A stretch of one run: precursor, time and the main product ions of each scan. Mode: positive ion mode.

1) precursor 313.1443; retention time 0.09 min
149.022 999
91.055 803
313.147 578
205.084 321
59.063 44
239.068 32
170.076 24
271.941 20

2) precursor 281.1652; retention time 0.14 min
151.027 999
150.025 833
149.022 552
281.164 315
207.090 187
206.088 90
205.084 43
121.026 37
122.030 31
123.031 23

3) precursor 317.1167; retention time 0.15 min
317.116 999
256.964 645
257.968 133
300.259 125
214.955 83
128.954 78
298.984 59
300.172 55
282.247 45
300.226 44

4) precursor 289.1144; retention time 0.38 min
289.113 999
105.003 536
61.999 54
202.116 26
245.120 26
246.109 25
87.977 19
207.012 14
149.017 14
206.972 11

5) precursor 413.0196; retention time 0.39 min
331.015 999
413.019 476
167.006 435
268.999 369
249.010 350
186.994 310
104.991 182
314.985 53
166.950 51
330.959 49

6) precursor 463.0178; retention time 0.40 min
299.008 999
135.001 620
463.015 509
217.004 72
268.998 48
217.080 48
381.092 48
186.997 39
299.123 30
381.175 27

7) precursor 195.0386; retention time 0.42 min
195.039 999
154.118 217
112.895 175
149.022 57
135.114 56
135.000 48
89.061 23
125.081 22
176.992 20
109.046 18

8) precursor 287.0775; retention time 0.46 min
287.078 999
201.085 125
242.960 57
204.965 53
203.139 32
255.119 29
136.941 29
245.144 28
122.965 28
78.955 27

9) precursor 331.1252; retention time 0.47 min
271.103 999
104.992 946
331.125 486

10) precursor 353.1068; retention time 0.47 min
353.106 999
293.084 596
271.102 391
104.992 101
311.095 28
87.976 27
152.962 20
184.106 16

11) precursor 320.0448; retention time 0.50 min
320.044 999
279.039 450
200.091 19
207.137 16
303.213 16
260.126 14
303.149 14
262.112 12
260.094 12
247.014 12

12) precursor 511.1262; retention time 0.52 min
511.127 999
453.169 857
285.143 168
437.195 157
449.121 73
285.111 19

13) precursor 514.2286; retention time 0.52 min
288.096 999
514.226 143
454.170 56
288.158 28
287.159 26

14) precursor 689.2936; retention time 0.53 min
409.163 999
437.193 333
689.303 328
425.133 295
453.170 52
303.127 22
410.166 22
411.172 21

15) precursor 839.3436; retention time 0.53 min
453.167 999
425.136 644
839.342 125

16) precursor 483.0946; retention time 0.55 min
425.132 999
483.092 399
415.211 153
409.163 147
69.046 142
423.074 140
97.077 95
119.084 93
423.229 84
415.232 76

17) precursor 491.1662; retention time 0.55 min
409.161 999
474.217 38
265.116 33
369.065 26
431.140 24

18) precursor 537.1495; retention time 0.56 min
475.148 999
455.169 264
453.165 244
123.091 83
437.196 59
311.161 29
425.138 23
341.081 23

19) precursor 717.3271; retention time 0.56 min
437.193 999
453.168 311
717.327 221
438.197 150
439.199 144

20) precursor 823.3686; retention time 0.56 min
437.193 999
409.162 384
823.366 242

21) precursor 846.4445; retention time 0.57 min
415.210 999
432.237 607
846.442 197
281.138 151
119.085 138
135.080 61
397.201 54
295.118 52
413.894 23

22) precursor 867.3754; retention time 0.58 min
453.166 999
454.882 180
867.370 132
454.395 56
454.056 40
451.729 35
437.193 29
454.724 27

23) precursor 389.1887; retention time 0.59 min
389.188 999
105.068 350
106.071 217
348.086 90
107.075 83
121.063 59
122.068 59
372.313 44
371.186 37
147.065 35

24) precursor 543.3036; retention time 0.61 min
543.302 999
129.101 653
437.187 235
526.411 104
499.170 79
525.297 73
129.141 45
87.055 44
128.079 42
327.200 33

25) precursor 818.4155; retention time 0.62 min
415.212 999
432.238 554
387.180 301
818.413 282
404.207 206
119.085 93
281.138 67
135.080 24
267.122 23

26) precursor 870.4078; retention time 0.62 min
455.169 999
456.172 793
454.171 404
453.167 198

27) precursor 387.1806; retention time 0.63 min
387.185 999
105.070 602
331.131 247
121.065 99
175.016 76
267.125 46
369.204 29
275.071 28
281.104 26
201.126 26

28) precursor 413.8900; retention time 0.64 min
263.125 999
119.082 844
397.192 526
119.089 288
135.079 205
133.059 196
88.115 165
133.073 102

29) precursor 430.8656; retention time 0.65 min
133.064 999
297.134 905
279.123 274
414.204 151
119.083 78
415.209 69
280.134 60
415.230 59
129.055 53
147.067 50

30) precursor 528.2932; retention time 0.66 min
415.212 999
528.300 457
119.085 381
468.137 203
327.204 172
135.080 120
493.374 103
281.136 98
133.086 63
511.381 52

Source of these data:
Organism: Mus musculus
Material: plasma
Treatment: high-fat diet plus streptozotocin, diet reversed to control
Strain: C57BL/6
Time: 24 weeks of age
Dataset: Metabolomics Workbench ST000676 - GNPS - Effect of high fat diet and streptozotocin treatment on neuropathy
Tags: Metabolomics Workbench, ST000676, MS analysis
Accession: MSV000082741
